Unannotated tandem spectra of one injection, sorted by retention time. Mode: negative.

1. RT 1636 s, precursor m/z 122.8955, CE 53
53.889 100, 55.650 75, 59.498 78, 68.323 89, 89.307 86, 97.809 87

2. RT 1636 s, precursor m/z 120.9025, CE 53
53.086 100, 61.672 86, 70.306 86

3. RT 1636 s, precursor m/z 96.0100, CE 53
50.003 79, 68.014 100, 73.644 57

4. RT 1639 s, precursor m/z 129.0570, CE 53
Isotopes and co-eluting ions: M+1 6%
51.164 81, 56.540 75, 56.786 73, 57.441 83, 59.225 70, 64.786 69, 66.372 79, 69.549 76, 70.167 100, 74.713 75
80.047 90

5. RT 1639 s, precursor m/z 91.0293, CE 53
54.186 63, 58.133 61, 61.106 71, 78.253 67, 91.029 100

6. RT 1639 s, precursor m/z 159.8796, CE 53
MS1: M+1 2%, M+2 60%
51.361 29, 60.157 29, 135.888 35, 139.422 37, 141.870 100, 159.880 66

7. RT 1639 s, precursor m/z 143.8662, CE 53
64.721 82, 65.140 82, 88.754 89, 116.613 100, 138.823 96

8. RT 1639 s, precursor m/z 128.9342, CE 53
58.473 75, 60.883 78, 79.606 73, 84.944 100, 95.077 75, 111.276 80

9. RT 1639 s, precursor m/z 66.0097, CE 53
50.760 6, 56.004 5, 63.792 5, 66.010 100

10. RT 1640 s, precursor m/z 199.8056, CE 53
59.063 91, 74.976 89, 76.044 85, 162.841 100

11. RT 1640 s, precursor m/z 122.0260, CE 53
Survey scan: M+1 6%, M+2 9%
77.924 100, 85.048 98

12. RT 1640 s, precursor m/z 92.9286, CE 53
60.907 76, 65.014 100, 89.008 68

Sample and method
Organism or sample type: Rattus norvegicus
Instrument: Thermo Q Exactive Orbitrap
Material: serum
Time: 3 weeks treatment
Treatment: vehicle (saline)
Health: control (group housed)
This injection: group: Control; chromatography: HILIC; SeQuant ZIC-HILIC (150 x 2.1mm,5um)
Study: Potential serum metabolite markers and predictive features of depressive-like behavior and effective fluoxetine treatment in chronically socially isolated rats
